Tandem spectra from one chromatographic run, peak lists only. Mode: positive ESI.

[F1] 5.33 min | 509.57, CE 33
(347.32 100) (203.08 98) (259.17 77) (185.11 27) (348.35 25) (401.32 19) (491.38 18) (260.17 14) (473.28 11) (329.48 11) (492.47 10) (194.94 5) (204.02 5) (453.50 5)

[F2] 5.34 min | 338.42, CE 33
(321.32 100) (303.43 67) (226.29 8) (322.40 7) (254.29 7) (268.37 6) (149.18 6) (282.41 6) (163.06 5) (177.20 5) (304.40 5) (212.28 5) (135.14 5) (184.13 5)

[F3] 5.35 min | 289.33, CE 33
(271.26 100) (215.09 9) (245.17 7) (231.14 7) (270.19 5) (229.25 5) (135.11 4)

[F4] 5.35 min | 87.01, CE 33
(86.90 100) (86.06 7)

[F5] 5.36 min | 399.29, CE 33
(299.19 100) (199.07 31) (300.23 5)

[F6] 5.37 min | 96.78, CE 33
(95.82 100) (96.90 27)

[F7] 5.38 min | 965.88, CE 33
(681.53 100) (687.57 41) (682.63 28) (688.64 11) (803.75 9) (519.57 7)

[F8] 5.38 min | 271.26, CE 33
(215.24 100) (201.04 67) (187.26 57) (147.05 44) (229.20 40) (173.04 38) (161.00 38) (175.21 31) (177.16 30) (163.17 30) (159.10 27) (149.07 24) (132.96 24) (189.15 23)

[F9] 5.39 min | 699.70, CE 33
(537.42 100) (538.52 28) (365.34 6)

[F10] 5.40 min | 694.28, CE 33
(497.53 100) (353.41 67) (659.53 45) (514.92 37) (335.36 18) (261.40 12) (658.91 11) (243.28 9) (677.08 8) (514.01 8) (676.09 5)

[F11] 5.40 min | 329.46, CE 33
(311.24 100) (312.20 18)

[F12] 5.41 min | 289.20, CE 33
(271.32 100) (231.11 29) (245.25 9) (215.24 7) (134.94 6) (133.07 5) (161.08 5) (201.19 4)

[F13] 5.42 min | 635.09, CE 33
(616.70 100) (617.71 30) (598.61 17) (338.53 7) (337.44 7) (336.31 6) (335.39 6) (599.65 5)

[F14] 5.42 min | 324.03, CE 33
(291.11 100) (305.26 98) (306.39 95) (308.66 47) (287.29 39) (307.43 23) (99.93 21) (288.24 15) (280.30 14) (277.26 13) (286.28 12) (262.29 10) (220.60 10) (235.38 9)

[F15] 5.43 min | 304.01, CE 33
(286.82 100) (199.15 23)

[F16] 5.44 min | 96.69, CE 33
(95.78 100) (96.87 21)

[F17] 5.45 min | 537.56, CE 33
(203.13 100) (259.21 87) (375.48 86) (519.18 37) (185.11 23) (503.17 17) (376.43 13) (429.33 11) (520.24 10) (281.21 9) (357.23 7) (283.19 6) (260.24 6) (518.46 4)

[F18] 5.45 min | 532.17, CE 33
(497.40 100) (353.25 86) (261.31 15) (335.49 14) (243.38 8) (514.85 7) (515.50 4)

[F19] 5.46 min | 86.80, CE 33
(86.79 100) (68.89 1)

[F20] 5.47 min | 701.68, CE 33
(539.46 100) (683.45 39) (540.48 26) (684.54 8) (365.31 5)

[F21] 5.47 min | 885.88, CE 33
(607.36 100) (547.43 50) (608.42 29) (548.44 16) (857.91 15) (853.72 15) (858.97 9) (854.71 7) (575.39 4) (579.41 4)

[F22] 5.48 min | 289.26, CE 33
(271.23 100) (231.32 20) (245.24 10) (215.24 8) (133.07 5) (135.10 5) (201.20 4) (161.16 4) (179.19 4)

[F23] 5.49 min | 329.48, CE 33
(311.38 100) (312.42 29) (310.55 15) (237.46 5) (294.22 5)

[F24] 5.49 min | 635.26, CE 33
(329.38 100)

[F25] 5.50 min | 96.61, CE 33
(95.83 100) (96.81 26)

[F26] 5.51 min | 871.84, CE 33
(593.56 100) (533.52 59) (594.51 29) (592.75 28) (534.47 17)

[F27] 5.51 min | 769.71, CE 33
(491.54 100) (519.50 42) (492.60 20) (520.53 10)

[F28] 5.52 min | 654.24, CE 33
(637.48 100)

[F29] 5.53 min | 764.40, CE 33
(585.72 100) (733.76 14) (567.57 14) (335.44 5) (729.42 5) (493.68 4)

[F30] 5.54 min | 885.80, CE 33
(607.34 100) (547.48 51) (608.49 28) (548.45 16) (857.84 15) (858.83 9) (579.47 5)

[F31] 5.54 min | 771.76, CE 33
(491.56 100) (519.58 37) (492.54 34) (520.52 15) (493.53 6)

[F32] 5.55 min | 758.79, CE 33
(502.83 100) (281.16 94) (481.28 52) (491.41 48) (519.45 47) (298.91 37) (428.92 32) (282.19 26) (496.39 22) (478.48 19) (725.53 17) (739.93 15) (326.10 13) (503.80 13)

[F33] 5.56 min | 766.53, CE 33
(585.60 100) (586.63 57) (567.56 14) (568.57 9) (729.57 6) (335.30 6)

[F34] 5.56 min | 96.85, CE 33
(96.88 100) (94.72 4)

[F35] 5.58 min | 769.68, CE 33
(491.45 100) (519.55 41) (492.47 21) (520.50 10)

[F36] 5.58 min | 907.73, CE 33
(553.32 100) (554.39 29) (629.45 15)

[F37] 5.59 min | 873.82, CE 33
(593.52 100) (533.52 46) (594.52 41) (592.70 20) (534.51 18) (595.47 8)

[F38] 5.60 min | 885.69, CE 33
(607.44 100) (547.47 52) (608.49 29) (857.83 16) (548.44 16) (858.87 7) (579.62 5)

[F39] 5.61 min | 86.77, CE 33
(86.88 100) (85.94 5)

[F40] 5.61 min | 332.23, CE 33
(315.14 100) (313.35 17) (269.06 7)

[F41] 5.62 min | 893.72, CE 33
(539.51 100) (540.50 28) (615.44 8)

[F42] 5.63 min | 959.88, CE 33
(681.52 100) (682.58 28) (519.42 8) (797.67 5)

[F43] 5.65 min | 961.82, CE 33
(681.55 100) (682.55 36) (683.60 9) (797.71 5) (519.54 5)

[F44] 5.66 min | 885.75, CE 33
(607.44 100) (547.46 51) (608.46 28) (857.85 15) (548.49 15) (858.93 7) (579.53 5)

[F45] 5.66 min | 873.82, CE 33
(593.54 100) (533.44 45) (594.51 38) (534.52 17) (592.59 16) (595.54 8)

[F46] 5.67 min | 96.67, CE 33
(95.93 100) (97.01 30)

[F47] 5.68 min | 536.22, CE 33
(519.13 100) (281.19 99) (503.04 87) (298.85 39) (518.52 31) (463.54 12) (462.64 5) (415.22 4)

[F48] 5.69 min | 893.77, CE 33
(539.39 100) (540.40 29) (615.55 6) (614.82 4)

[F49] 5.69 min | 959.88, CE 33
(681.64 100) (682.60 27) (519.51 7) (797.73 6)

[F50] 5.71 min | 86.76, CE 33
(86.90 100) (86.01 7)

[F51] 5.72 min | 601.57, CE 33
(583.68 100) (491.55 35) (509.52 30) (221.14 25) (520.43 14) (583.01 12) (565.46 12) (393.40 10) (301.33 9) (375.30 7) (584.62 7) (367.40 5) (299.34 5) (521.57 5)

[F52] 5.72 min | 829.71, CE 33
(519.46 100) (551.43 80) (520.47 24) (552.46 20) (333.37 8) (731.65 6) (549.44 5)

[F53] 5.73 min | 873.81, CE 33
(593.57 100) (533.57 46) (594.52 38) (592.79 24) (534.54 18) (595.46 8) (535.59 4)

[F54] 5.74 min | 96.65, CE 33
(96.95 100) (94.93 5)

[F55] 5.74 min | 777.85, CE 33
(521.56 100) (497.41 76) (522.50 25) (498.58 17) (495.52 16) (523.51 5)

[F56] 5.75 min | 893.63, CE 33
(539.53 100) (540.50 26) (615.33 7)

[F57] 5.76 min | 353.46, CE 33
(335.28 100) (226.71 82) (336.41 77) (293.15 55) (216.94 52) (320.19 36) (262.13 35) (317.44 34) (284.61 34) (285.26 28) (263.22 26) (243.24 20) (281.93 20) (325.31 19)

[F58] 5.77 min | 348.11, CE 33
(331.15 100)

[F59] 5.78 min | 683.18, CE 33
(429.06 100) (341.15 47) (667.58 47) (664.82 35) (413.21 26) (355.15 24) (665.89 20) (325.21 17) (358.95 16) (668.68 11) (650.58 11) (663.94 11) (519.71 10) (651.62 9)

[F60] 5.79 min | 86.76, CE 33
(87.03 100) (86.05 4)

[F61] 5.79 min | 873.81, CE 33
(593.51 100) (533.43 44) (594.50 39) (534.47 16) (592.49 13) (595.51 9) (535.48 5)

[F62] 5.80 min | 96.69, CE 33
(95.88 100) (96.95 40)

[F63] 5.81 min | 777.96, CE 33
(521.41 100) (497.49 52) (522.47 21) (498.56 12)

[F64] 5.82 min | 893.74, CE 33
(539.46 100) (540.47 27) (615.46 7)

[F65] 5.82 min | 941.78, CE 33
(659.62 100) (685.61 75) (660.60 28) (686.59 22) (779.78 11) (497.55 8) (780.89 5) (523.47 5)

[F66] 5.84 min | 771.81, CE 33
(493.39 100) (519.43 45) (494.46 22) (520.39 9)

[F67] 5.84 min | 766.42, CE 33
(587.68 100) (569.73 16) (731.62 5) (335.34 4)

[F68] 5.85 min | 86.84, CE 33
(86.89 100) (85.99 4)

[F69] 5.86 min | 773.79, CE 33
(493.47 100) (519.45 39) (494.48 34) (520.52 17) (491.48 10) (521.46 6) (495.44 6)

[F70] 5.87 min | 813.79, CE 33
(519.52 100) (535.53 94) (520.56 25) (536.49 17)

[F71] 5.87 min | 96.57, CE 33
(95.88 100) (96.91 27)

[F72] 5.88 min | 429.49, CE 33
(165.03 100) (205.26 20) (401.43 20) (162.96 17) (411.43 15) (219.21 10) (191.13 8) (175.16 7) (201.18 5) (149.04 5) (177.17 5) (317.35 5) (136.97 5) (189.17 4)

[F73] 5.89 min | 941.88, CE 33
(685.69 100) (659.62 99) (686.65 29) (660.64 26) (779.83 11) (497.54 7) (523.47 6) (780.88 5)

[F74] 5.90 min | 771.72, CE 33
(491.39 100) (493.40 57) (521.61 38) (519.53 24) (492.43 22) (520.88 12) (494.52 11) (522.53 7)

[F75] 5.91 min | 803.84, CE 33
(521.45 100) (523.54 85) (522.71 30) (524.51 18) (519.55 4)

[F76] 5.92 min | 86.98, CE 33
(86.90 100) (86.08 5)

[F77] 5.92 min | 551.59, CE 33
(533.49 100) (429.54 32) (495.45 30) (345.40 26) (411.45 22) (175.11 19) (459.50 18) (223.17 17) (283.30 16) (265.25 15) (209.16 15) (196.97 13) (183.14 13) (307.29 13)

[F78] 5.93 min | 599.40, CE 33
(549.59 100) (567.66 81) (581.53 56) (429.48 32) (411.38 25) (223.12 23) (509.55 20) (427.61 20) (221.20 17) (191.08 17) (289.23 15) (361.47 15) (209.24 14) (567.00 14)

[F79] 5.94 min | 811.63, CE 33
(519.49 100) (533.51 89) (534.55 22) (520.39 21) (315.20 5)

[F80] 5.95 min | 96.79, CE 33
(95.86 100) (96.99 20)

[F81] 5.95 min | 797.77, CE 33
(519.39 100) (520.42 22)

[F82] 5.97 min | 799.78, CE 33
(520.51 100) (519.57 61) (521.50 16)

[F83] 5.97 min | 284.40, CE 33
(101.96 100) (87.96 77) (116.04 53) (200.23 36) (214.25 34) (172.15 28) (228.22 27) (130.10 25) (186.13 23) (158.10 20) (242.49 20) (144.04 19) (99.88 12) (134.92 11)

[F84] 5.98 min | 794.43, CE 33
(613.69 100) (614.70 51) (595.62 12) (596.68 7) (335.36 7) (757.58 6)

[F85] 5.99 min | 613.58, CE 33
(595.70 100) (521.52 41) (503.57 24) (539.62 24) (596.81 18) (337.28 9) (517.65 8) (489.44 8) (557.57 7) (529.57 7) (543.57 7) (522.61 7) (335.45 7) (577.59 6)

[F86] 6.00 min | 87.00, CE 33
(86.89 100) (85.87 4)

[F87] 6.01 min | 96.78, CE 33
(96.85 100) (94.95 2)

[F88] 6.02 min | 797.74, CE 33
(519.49 100) (520.50 23)

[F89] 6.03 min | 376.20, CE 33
(359.14 100)

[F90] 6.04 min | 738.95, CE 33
(483.46 100) (482.47 58) (719.70 40) (557.71 38) (575.65 29) (484.47 18) (511.52 14) (574.93 12) (720.83 11) (576.58 10) (558.76 8) (556.74 8) (510.33 7) (493.70 7)

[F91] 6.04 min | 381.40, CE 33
(362.69 100) (325.14 76) (250.07 47) (348.11 41) (265.29 28)

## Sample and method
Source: Nicotiana tabacum
Material: leaf
Strain: White Burley
Method: LC-MS positive ion mode, Thermo LTQ
Title: M-CMV infected Nicotiana tabacum
Repository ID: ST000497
